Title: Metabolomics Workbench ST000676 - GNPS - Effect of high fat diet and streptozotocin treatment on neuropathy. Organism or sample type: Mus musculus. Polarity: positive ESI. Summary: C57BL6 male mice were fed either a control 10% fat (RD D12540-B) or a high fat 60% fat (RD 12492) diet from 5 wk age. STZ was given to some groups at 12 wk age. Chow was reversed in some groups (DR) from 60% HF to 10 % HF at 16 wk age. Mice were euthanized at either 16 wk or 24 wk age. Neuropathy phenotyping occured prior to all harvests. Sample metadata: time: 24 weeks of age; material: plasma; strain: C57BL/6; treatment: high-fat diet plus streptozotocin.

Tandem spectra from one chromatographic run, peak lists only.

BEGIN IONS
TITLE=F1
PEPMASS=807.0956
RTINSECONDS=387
146.9815 11
184.0731 100
601.5183 17
602.5225 9
623.5015 86
624.5082 51
747.4934 84
748.4932 71
784.5929 12
785.5907 16
END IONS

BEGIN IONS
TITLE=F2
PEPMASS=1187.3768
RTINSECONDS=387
184.0720 4
747.4909 3
784.5847 72
785.5899 8
806.5673 100
807.5750 12
808.5916 4
1187.3640 33
END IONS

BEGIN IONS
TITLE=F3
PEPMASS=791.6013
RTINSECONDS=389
184.0730 75
185.0757 10
649.5214 6
650.5238 100
END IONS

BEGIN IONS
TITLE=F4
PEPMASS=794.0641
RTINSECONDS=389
124.9989 3
184.0731 100
185.0754 16
784.5901 57
785.5912 86
786.5933 44
END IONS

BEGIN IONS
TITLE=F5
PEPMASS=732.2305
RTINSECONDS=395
184.0735 100
185.0758 15
714.6042 5
END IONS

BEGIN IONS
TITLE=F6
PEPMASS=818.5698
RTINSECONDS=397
184.0730 100
635.5059 6
759.4996 6
760.5878 66
815.9975 8
END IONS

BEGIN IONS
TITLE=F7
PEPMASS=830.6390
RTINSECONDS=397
184.0728 11
771.4986 4
772.5890 100
END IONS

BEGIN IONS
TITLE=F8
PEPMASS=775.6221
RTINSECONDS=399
184.0733 36
385.2757 83
386.2783 100
390.2791 56
391.2825 39
634.5297 51
760.5880 34
768.5948 30
772.5911 14
773.5905 14
END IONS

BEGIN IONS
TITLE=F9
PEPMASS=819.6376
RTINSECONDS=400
184.0736 20
760.5868 11
761.5932 100
END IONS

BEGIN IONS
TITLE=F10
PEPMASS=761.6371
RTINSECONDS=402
86.0973 5
124.9996 11
184.0724 100
184.8570 8
184.9617 5
185.0746 41
496.3408 4
497.3450 6
578.5240 3
759.1639 25
END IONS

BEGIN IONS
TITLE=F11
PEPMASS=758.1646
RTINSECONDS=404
184.0734 100
185.0766 5
END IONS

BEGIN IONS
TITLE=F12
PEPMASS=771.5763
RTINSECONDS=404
184.0734 100
185.0760 14
599.5044 6
723.4996 11
760.5878 84
761.5847 4
769.1503 4
END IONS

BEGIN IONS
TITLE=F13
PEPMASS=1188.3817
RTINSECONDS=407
184.0736 10
760.5838 61
782.5668 79
783.5816 11
808.5837 36
832.5977 15
833.5700 8
834.6037 57
856.5894 45
1188.3768 100
END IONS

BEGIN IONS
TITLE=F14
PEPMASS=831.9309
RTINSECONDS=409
146.9805 3
184.0733 31
627.5311 7
649.5162 89
773.5097 100
786.6073 9
810.6036 77
811.6031 92
812.6085 16
829.9288 3
END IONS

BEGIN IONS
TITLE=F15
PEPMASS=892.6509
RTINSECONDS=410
184.0737 8
810.5947 10
833.5844 4
834.6052 100
END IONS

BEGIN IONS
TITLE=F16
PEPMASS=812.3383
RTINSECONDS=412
124.9995 6
184.0729 100
185.0757 44
186.0776 19
810.0182 10
END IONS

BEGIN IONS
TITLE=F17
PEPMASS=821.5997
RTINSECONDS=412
184.0728 25
649.5189 11
773.5114 12
810.5994 100
811.6044 8
812.6223 8
813.6204 4
END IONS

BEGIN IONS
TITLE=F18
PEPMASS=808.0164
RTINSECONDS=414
184.0727 33
185.0761 3
603.5343 4
625.5164 18
749.5097 26
786.6011 80
787.6032 100
788.6099 27
END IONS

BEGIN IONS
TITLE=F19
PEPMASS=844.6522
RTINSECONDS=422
184.0726 12
786.6045 100
END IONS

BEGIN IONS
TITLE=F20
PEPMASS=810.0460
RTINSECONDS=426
184.0729 100
784.5881 12
785.5839 8
END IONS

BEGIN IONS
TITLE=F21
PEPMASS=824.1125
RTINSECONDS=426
184.0729 100
185.0758 4
651.5309 3
776.5286 3
812.6221 42
813.6213 42
824.1071 16
END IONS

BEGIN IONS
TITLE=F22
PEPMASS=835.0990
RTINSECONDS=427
146.9805 11
184.0730 48
629.5505 14
630.5520 11
651.5330 92
652.5386 70
775.5319 92
776.5328 100
812.6184 9
835.1015 39
END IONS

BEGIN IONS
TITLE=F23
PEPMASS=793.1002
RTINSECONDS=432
184.0735 56
601.5201 7
608.5682 7
734.4994 8
762.6080 66
763.6096 52
764.5366 15
784.5828 64
785.5905 72
793.1041 100
END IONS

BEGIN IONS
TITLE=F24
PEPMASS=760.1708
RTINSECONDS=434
184.0735 100
185.0765 7
END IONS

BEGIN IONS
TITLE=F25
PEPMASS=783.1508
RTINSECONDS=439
184.0722 100
185.0767 11
355.3232 4
613.5638 6
614.5434 5
614.5640 5
640.5764 4
641.5546 43
642.5563 53
760.5893 4
END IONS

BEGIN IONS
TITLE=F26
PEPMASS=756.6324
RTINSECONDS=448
184.0730 5
236.2376 5
264.2685 16
558.5605 10
576.5754 40
594.5841 6
615.5708 39
738.6312 86
756.6248 100
END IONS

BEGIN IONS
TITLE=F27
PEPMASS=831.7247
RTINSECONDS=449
184.0732 76
465.3491 4
773.6571 100
END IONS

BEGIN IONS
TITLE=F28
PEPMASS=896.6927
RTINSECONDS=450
184.0729 7
838.6376 100
896.6795 35
END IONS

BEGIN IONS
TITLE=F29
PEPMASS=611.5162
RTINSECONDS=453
221.0815 22
267.0000 20
282.0531 18
311.2570 19
312.2578 34
340.2954 32
355.0735 66
356.0723 93
576.5080 100
594.5197 17
END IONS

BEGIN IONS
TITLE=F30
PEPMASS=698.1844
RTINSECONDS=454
521.1453 9
594.1752 15
638.1623 100
656.1777 10
698.1833 66
END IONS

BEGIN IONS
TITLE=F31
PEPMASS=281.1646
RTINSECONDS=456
121.0309 4
122.0308 4
123.0359 4
149.0218 56
150.0267 83
151.0273 100
205.0839 4
206.0880 7
207.0930 19
281.1656 28
END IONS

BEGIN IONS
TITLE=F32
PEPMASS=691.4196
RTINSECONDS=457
301.1408 34
413.2673 100
691.4187 41
END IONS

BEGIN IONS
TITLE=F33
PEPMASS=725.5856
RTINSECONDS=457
59.0637 8
552.3323 11
553.3400 13
608.4078 10
609.3956 10
652.4063 9
652.4337 21
664.4556 25
665.4694 100
708.4853 30
END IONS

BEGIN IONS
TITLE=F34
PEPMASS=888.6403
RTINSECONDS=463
184.0725 6
750.5676 4
787.6744 21
787.7039 5
788.6713 13
788.7050 5
809.6324 4
826.6074 3
830.6697 9
888.6383 100
END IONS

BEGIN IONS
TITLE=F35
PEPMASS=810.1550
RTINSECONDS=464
184.0731 12
626.5841 67
627.5894 48
750.5806 100
751.5857 98
810.1588 17
END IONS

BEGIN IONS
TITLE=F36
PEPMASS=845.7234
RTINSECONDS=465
184.0732 14
787.6738 100
845.7273 21
END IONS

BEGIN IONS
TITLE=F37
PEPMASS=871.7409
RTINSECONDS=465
184.0731 12
813.6890 100
871.7407 22
END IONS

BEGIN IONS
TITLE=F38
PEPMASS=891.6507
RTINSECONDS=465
626.5875 4
750.5805 15
809.6545 79
891.6573 100
END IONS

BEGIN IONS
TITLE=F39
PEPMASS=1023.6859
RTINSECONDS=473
199.1311 79
633.5330 16
745.5585 5
745.5844 10
811.6716 12
835.6688 100
836.6480 7
963.6284 12
963.6830 5
1006.6652 14
END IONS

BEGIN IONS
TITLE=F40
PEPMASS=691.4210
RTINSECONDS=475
301.1419 31
413.2682 100
691.4204 36
END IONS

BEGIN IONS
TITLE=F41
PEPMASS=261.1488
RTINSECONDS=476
98.9733 100
141.0060 48
158.9988 89
202.0976 71
END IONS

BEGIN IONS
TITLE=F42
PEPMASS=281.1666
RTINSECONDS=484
149.0224 53
150.0262 70
151.0276 100
205.0870 5
206.0896 7
207.0910 18
281.1674 25
END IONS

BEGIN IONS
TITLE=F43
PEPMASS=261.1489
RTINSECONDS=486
98.9763 100
160.0328 18
177.0403 19
201.0187 20
201.0686 89
201.1348 20
220.0617 7
244.1219 29
END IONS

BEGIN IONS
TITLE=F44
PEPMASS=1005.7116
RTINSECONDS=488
219.1743 11
255.1384 9
311.2014 19
367.2651 4
764.4340 4
820.4902 9
876.5557 21
932.6219 28
988.6836 4
1005.7112 100
END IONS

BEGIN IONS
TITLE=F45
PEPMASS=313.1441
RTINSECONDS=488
91.0544 65
149.0218 100
205.0853 25
212.0921 3
313.1440 38
END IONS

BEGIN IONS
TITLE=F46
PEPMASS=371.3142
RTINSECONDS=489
59.0616 15
101.0580 10
111.0408 10
129.0532 28
166.9533 30
259.1859 8
268.9782 100
353.3205 9
354.3481 11
371.3148 34
END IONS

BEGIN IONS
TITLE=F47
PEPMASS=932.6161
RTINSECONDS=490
199.0778 13
219.1731 44
255.1391 20
311.2080 12
791.5860 7
820.4734 22
837.6967 19
850.6823 16
876.5555 46
932.6108 100
END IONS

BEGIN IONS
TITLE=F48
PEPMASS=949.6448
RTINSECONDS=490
219.1749 12
255.1393 4
311.2007 4
764.4366 3
820.4885 5
837.6926 5
876.5613 8
889.6321 3
932.6195 11
949.6532 100
END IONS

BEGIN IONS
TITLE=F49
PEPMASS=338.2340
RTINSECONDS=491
59.0618 100
60.0634 15
60.0813 23
149.0216 4
256.2575 4
279.1593 8
280.0872 3
END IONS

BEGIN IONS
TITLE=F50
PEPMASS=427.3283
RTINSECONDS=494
105.0291 9
162.9458 11
185.1135 10
203.1354 4
264.2637 8
344.9964 4
383.1757 7
406.3428 4
418.3187 19
427.3239 100
END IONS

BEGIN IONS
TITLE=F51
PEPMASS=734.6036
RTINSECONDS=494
184.0710 7
369.3520 33
593.5862 57
616.1816 67
617.1951 6
674.2190 8
674.2391 8
717.5597 4
734.5940 100
END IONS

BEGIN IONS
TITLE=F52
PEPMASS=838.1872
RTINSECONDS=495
654.6183 62
655.6204 42
778.6107 100
779.6168 86
838.1832 43
END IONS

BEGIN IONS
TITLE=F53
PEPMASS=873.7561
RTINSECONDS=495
184.0726 12
815.7039 100
873.7564 25
END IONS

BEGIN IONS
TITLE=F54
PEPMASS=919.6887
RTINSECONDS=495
654.6246 3
778.6151 14
837.6848 79
919.6868 100
END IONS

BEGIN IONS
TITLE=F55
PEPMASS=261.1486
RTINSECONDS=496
98.9758 100
99.9763 42
142.0857 25
159.0392 19
159.9989 42
160.0092 23
160.0434 19
201.0255 18
220.0771 15
244.1182 33
END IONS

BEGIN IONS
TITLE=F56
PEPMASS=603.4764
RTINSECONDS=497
135.1136 5
161.1304 6
217.1285 6
235.1260 7
283.2642 15
284.2547 7
325.2238 4
369.3500 100
601.5956 15
603.4733 34
END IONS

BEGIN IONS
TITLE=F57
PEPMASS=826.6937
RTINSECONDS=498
184.0729 32
527.3640 9
548.4948 10
601.5073 16
725.5441 10
767.5559 11
809.6265 27
809.6615 8
815.6996 100
816.7094 11
END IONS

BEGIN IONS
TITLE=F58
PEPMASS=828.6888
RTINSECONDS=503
184.0704 12
645.4809 1
645.5060 1
687.6226 1
769.4744 2
810.6904 1
828.6895 100
END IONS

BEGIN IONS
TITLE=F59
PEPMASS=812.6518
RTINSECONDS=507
264.2685 17
614.6261 13
632.6370 46
650.6450 8
671.6348 7
794.6926 100
END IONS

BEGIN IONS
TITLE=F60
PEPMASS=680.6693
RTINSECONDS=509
59.0622 13
495.2687 5
551.3288 7
604.6064 3
607.3947 11
662.6453 2
663.4589 40
680.6700 100
END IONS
